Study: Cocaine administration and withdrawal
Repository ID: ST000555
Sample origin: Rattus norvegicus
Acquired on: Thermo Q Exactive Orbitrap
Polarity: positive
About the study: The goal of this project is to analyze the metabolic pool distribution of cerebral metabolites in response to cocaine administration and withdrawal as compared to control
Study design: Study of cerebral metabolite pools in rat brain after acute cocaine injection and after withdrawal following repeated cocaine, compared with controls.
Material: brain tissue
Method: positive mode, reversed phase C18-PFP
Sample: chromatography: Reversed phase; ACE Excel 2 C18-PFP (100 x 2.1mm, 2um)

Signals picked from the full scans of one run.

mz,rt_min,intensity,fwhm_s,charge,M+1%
327.3,5.16,4.6e4,5,-,-
242.2,5.16,4.0e4,4,-,-
345.1,5.16,3.4e4,6,-,-
383.0,5.16,6.8e4,2,-,-
236.2,5.16,6.1e4,4,-,-
384.0,5.17,5.1e4,2,1,41
598.2,5.17,4.3e4,4,-,-
382.2,5.17,4.1e4,3,-,-
648.2,5.17,4.1e4,3,-,-
322.2,5.17,4.0e4,4,-,-
456.0,5.17,3.6e4,3,-,-
670.3,5.17,3.5e4,2,-,-
95.9,5.18,6.7e4,3,-,-
647.4,5.18,3.8e4,4,-,-
297.2,5.18,9.6e4,2,-,-
296.2,5.18,7.0e4,2,-,-
466.2,5.18,6.4e4,2,1,48
574.2,5.18,5.2e4,3,1,58
320.2,5.18,5.1e4,2,-,-
298.2,5.18,3.7e4,7,-,-
508.5,5.18,3.2e4,5,-,-
651.0,5.19,4.8e4,2,1,30
282.8,5.19,4.1e4,6,-,-
617.6,5.19,3.6e4,3,1,59
414.8,5.19,3.4e4,2,-,-
642.2,5.20,1.2e5,2,1,40
280.2,5.20,5.0e4,2,-,-
387.3,5.20,3.9e4,2,-,-
611.4,5.20,3.8e4,3,-,-
281.2,5.20,3.5e4,26,-,-
431.4,5.20,3.4e4,4,-,-
425.6,5.20,3.2e4,3,-,-
347.2,5.20,5.7e4,2,-,-
457.3,5.20,3.5e4,3,-,-
249.2,5.21,5.5e4,5,-,-
359.9,5.22,9.5e4,3,-,-
365.2,5.22,4.4e4,3,-,-
193.2,5.22,3.7e4,5,-,-
319.2,5.23,4.3e4,2,-,-
283.9,5.24,1.5e5,1,-,-
314.1,5.24,9.4e4,3,-,-
595.2,5.24,3.4e4,3,-,-
423.1,5.25,6.1e4,6,-,-
445.4,5.25,4.9e4,5,-,-
268.0,5.25,4.5e4,2,-,-
613.8,5.25,4.5e4,3,-,-
289.1,5.26,1.2e5,2,-,-
461.2,5.26,1.1e5,4,-,-
429.3,5.26,5.4e4,2,1,34
450.1,5.26,5.2e4,2,-,-
329.2,5.27,1.1e5,3,-,-
105.1,5.27,6.8e4,3,-,-
419.9,5.27,5.2e4,2,-,-
463.3,5.27,4.8e4,2,-,-
422.1,5.27,4.5e4,4,-,-
783.9,5.27,4.3e4,1,-,-
392.3,5.27,3.8e4,4,-,-
101.2,5.27,1.4e5,13,-,-
296.1,5.27,4.3e4,4,-,-
646.2,5.27,3.8e4,3,-,-
417.0,5.27,3.4e4,3,-,-
714.2,5.27,3.4e4,4,-,-
272.0,5.28,1.4e5,2,-,-
301.2,5.28,1.1e5,3,-,-
299.2,5.28,8.0e4,2,-,-
255.1,5.28,5.8e4,5,-,-
271.2,5.28,5.5e4,3,-,-
616.6,5.28,3.4e4,8,-,-
278.4,5.29,4.1e4,7,-,-
543.5,5.29,3.8e4,4,-,-
96.3,5.29,1.2e5,4,-,-
399.2,5.29,6.8e4,2,-,-
538.2,5.29,4.9e4,2,1,54
274.2,5.29,4.1e4,6,-,-
421.2,5.29,3.7e4,5,-,-
558.3,5.29,3.7e4,2,-,-
464.2,5.31,4.5e4,2,-,-
340.2,5.31,6.5e4,2,-,-
377.5,5.31,5.4e4,3,-,-
345.3,5.31,4.6e4,3,-,-
619.6,5.32,4.2e4,4,-,-
264.2,5.32,4.1e4,5,-,-
164.3,5.32,3.7e4,12,-,-
371.2,5.33,6.0e4,2,-,-
308.2,5.33,5.0e4,5,-,-
310.2,5.33,4.2e4,3,-,-
293.2,5.33,3.7e4,7,-,-
621.7,5.33,3.4e4,6,1,50
786.1,5.33,3.3e4,6,-,-
273.2,5.34,7.6e4,3,-,-
893.1,5.34,3.6e4,3,-,-
88.2,5.34,3.5e4,11,-,-
206.2,5.34,1.5e5,2,-,-
257.1,5.34,8.9e4,6,-,-
718.2,5.34,7.2e4,3,1,42
207.2,5.34,3.9e4,3,-,-
608.3,5.35,5.7e4,3,-,-
609.3,5.35,3.8e4,7,-,-
550.7,5.36,1.3e5,2,1,36
295.2,5.36,6.5e4,4,-,-
